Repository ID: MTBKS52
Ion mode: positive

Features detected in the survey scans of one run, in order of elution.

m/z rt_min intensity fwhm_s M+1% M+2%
642.604 16.76 7.6e1 7 - -
663.662 16.76 7.1e1 7 - -
680.698 16.76 5.9e1 5 - -
535.493 16.76 5.1e1 5 - -
574.514 16.77 7.1e1 2 - -
583.604 16.77 5.7e1 4 - -
146.985 16.77 4.7e1 9 - -
530.840 16.77 2.8e1 4 - -
129.984 16.78 2.9e1 3 - -
184.981 16.78 2.1e1 6 - -
484.480 16.78 4.6e1 6 - -
698.645 16.78 3.8e1 4 - -
690.683 16.79 8.9e1 8 - -
482.465 16.80 5.1e1 3 - -
633.593 16.81 8.3e1 4 - -
144.981 16.81 7.8e1 5 - -
702.684 16.81 5.5e1 2 - -
527.515 16.81 4.8e1 6 - -
480.458 16.81 3.9e1 6 - -
626.609 16.82 7.2e1 6 - -
598.624 16.82 5.4e1 4 - -
552.169 16.82 2.4e1 4 - -
546.505 16.83 7.5e1 4 - -
701.675 16.83 4.1e1 4 - -
709.743 16.83 2.1e1 4 - -
688.676 16.84 8.4e1 4 - -
583.581 16.84 8.1e1 4 - -
521.482 16.84 3.8e1 6 - -
496.479 16.85 6.1e1 3 - -
609.603 16.86 7.5e1 4 - -
523.483 16.86 4.3e1 5 - -
756.747 16.86 2.7e1 3 - -
736.698 16.86 2.6e1 5 - -
504.453 16.87 4.1e1 7 - -
170.098 16.87 2.3e1 8 - -
498.495 16.88 6.3e1 5 - -
506.470 16.89 6.6e1 5 - -
542.572 16.89 5.9e1 4 - -
728.661 16.89 3.7e1 6 - -
144.985 16.91 9.1e1 8 - -
692.710 16.91 6.2e1 6 - -
492.428 16.91 3.1e1 4 - -
667.673 16.92 4.6e1 9 - -
525.501 16.92 4.4e1 5 - -
508.486 16.93 7.6e1 5 - -
702.692 16.95 6.1e1 2 - -
544.463 16.95 4.1e1 4 - -
575.523 16.95 8.8e1 5 - -
656.619 16.95 6.8e1 6 - -
146.985 16.95 4.7e1 8 - -
479.411 16.95 1.9e1 5 - -
870.765 16.95 1.7e1 4 - -
706.667 16.96 4.8e1 4 - -
599.507 16.96 4.7e1 4 - -
633.608 16.98 8.0e1 3 - -
503.431 16.99 3.0e1 5 - -
543.428 17.01 2.2e1 4 - -
681.673 17.02 4.7e1 4 - -
700.663 17.03 7.7e1 4 - -
452.427 17.03 2.5e1 5 - -
520.481 17.04 8.2e1 12 - -
615.565 17.04 6.7e1 5 - -
605.909 17.04 4.2e1 4 - -
613.586 17.05 5.0e1 3 - -
737.689 17.05 3.7e1 4 - -
575.397 17.05 3.0e1 3 - -
617.574 17.06 8.6e1 5 - -
146.984 17.06 5.0e1 7 - -
598.586 17.06 8.6e1 5 - -
659.624 17.06 7.5e1 9 - -
537.510 17.07 8.5e1 4 - -
1075.771 17.08 2.5e1 4 - -
611.476 17.08 2.2e1 5 - -
572.525 17.09 8.4e1 5 - -
726.713 17.09 4.6e1 6 - -
530.847 17.10 4.5e1 3 - -
677.662 17.12 7.0e1 3 - -
626.576 17.12 6.3e1 3 - -
737.541 17.12 4.4e1 4 - -
773.763 17.13 3.5e1 4 - -
494.467 17.15 6.5e1 6 - -
748.533 17.16 4.0e1 3 - -
770.825 17.17 9.0e1 7 - -
686.691 17.17 7.6e1 2 - -
682.650 17.17 7.3e1 6 - -
129.988 17.17 4.8e1 10 - -
598.835 17.17 3.0e1 7 - -
523.515 17.17 6.7e1 2 - -
627.611 17.17 4.7e1 5 - -
531.399 17.18 8.7e1 4 - -
520.488 17.18 8.7e1 5 - -
670.636 17.18 8.3e1 4 - -
715.663 17.18 3.5e1 4 - -
603.561 17.19 8.6e1 5 - -
673.869 17.20 3.8e1 4 - -
586.543 17.21 9.1e1 5 - -
741.854 17.21 5.0e1 4 - -
974.807 17.21 4.7e1 5 - -
144.985 17.22 8.4e1 7 - -
702.682 17.22 7.7e1 12 - -
1013.810 17.22 3.3e1 5 - -
456.450 17.22 2.2e1 4 - -
629.567 17.23 6.1e1 4 - -
547.494 17.24 7.1e1 5 - -
492.449 17.24 5.3e1 9 - -
809.856 17.24 4.6e1 4 - -
680.658 17.25 8.0e1 4 - -
565.520 17.25 7.6e1 4 - -
385.277 17.25 2.5e1 4 - -
671.620 17.26 5.1e1 3 - -
721.748 17.26 2.8e1 5 - -
659.617 17.27 7.3e1 5 - -
558.491 17.27 5.9e1 3 - -
615.559 17.28 7.8e1 5 - -
612.676 17.28 4.2e1 3 - -
438.396 17.28 4.0e1 5 - -
572.515 17.29 8.5e1 4 - -
712.675 17.29 4.8e1 3 - -
713.725 17.29 2.9e1 3 - -
705.834 17.29 2.1e1 6 - -
406.331 17.30 4.8e1 4 - -
506.471 17.31 7.1e1 12 - -
714.670 17.31 5.8e1 5 - -
573.503 17.32 6.9e1 7 - -
734.784 17.32 6.6e1 5 - -
599.506 17.32 4.3e1 5 - -
666.660 17.33 8.1e1 5 - -
570.589 17.33 7.9e1 10 - -
144.985 17.33 8.9e1 4 - -
563.522 17.33 8.6e1 7 - -
549.521 17.33 8.3e1 5 - -
685.657 17.33 3.8e1 4 - -
653.645 17.34 7.6e1 5 - -
802.769 17.34 5.0e1 4 - -
732.730 17.35 5.4e1 2 - -
945.784 17.35 2.8e1 4 - -
687.637 17.36 6.2e1 3 - -
870.730 17.36 3.3e1 4 - -
479.424 17.36 2.4e1 6 - -
357.266 17.37 2.2e1 3 - -
786.698 17.37 1.6e1 3 - -
401.932 17.38 5.1e1 6 - -
974.812 17.38 5.1e1 4 - -
586.511 17.39 6.8e1 10 - -
518.461 17.39 6.5e1 3 - -
468.445 17.39 4.8e1 5 - -
129.988 17.39 4.9e1 6 - -
146.984 17.39 3.7e1 8 - -
561.514 17.40 8.8e1 6 - -
521.483 17.40 6.0e1 5 - -
870.787 17.40 3.6e1 4 - -
762.746 17.41 2.7e1 5 - -
684.628 17.42 7.4e1 5 - -
712.666 17.42 5.2e1 5 - -
687.627 17.42 4.5e1 3 - -
731.703 17.42 4.5e1 5 - -
1178.773 17.43 3.0e1 5 - -
698.648 17.44 6.8e1 4 - -
651.501 17.44 2.5e1 3 - -
480.441 17.44 4.5e1 5 - -
518.488 17.45 6.0e1 5 - -
702.660 17.46 7.7e1 5 - -
509.482 17.46 6.2e1 7 - -
478.434 17.46 5.0e1 3 - -
585.542 17.47 7.1e1 5 - -
549.509 17.48 8.4e1 3 - -
625.622 17.49 8.9e1 5 - -
537.907 17.49 5.4e1 2 - -
974.806 17.50 6.6e1 4 - -
549.517 17.51 8.5e1 4 - -
693.683 17.51 5.3e1 5 - -
734.771 17.52 7.9e1 4 - -
480.457 17.52 5.2e1 3 - -
906.807 17.53 7.2e1 3 - -
558.508 17.53 7.1e1 5 - -
555.563 17.53 6.6e1 3 - -
673.630 17.53 6.5e1 5 - -
597.593 17.54 9.0e1 5 - -
525.509 17.54 6.4e1 3 - -
496.489 17.55 8.5e1 7 51 -
499.504 17.55 3.0e1 6 - -
102.093 17.55 3.0e1 5 - -
520.490 17.56 8.3e1 5 - -
507.468 17.56 4.7e1 5 - -
642.605 17.58 8.9e1 6 - -
686.655 17.58 7.5e1 8 - -
598.508 17.58 4.6e1 4 - -
703.667 17.59 4.9e1 4 - -
670.620 17.60 7.2e1 4 - -
555.532 17.61 4.4e1 5 - -
146.984 17.61 4.1e1 3 - -
609.605 17.61 8.9e1 3 - -
490.440 17.61 3.2e1 5 - -
520.491 17.62 6.3e1 5 - -
651.621 17.62 6.2e1 4 - -
599.549 17.64 7.2e1 5 - -
553.541 17.64 7.2e1 4 - -
523.472 17.64 3.9e1 3 - -
633.621 17.65 7.6e1 4 - -
1210.705 17.66 4.2e1 3 - -
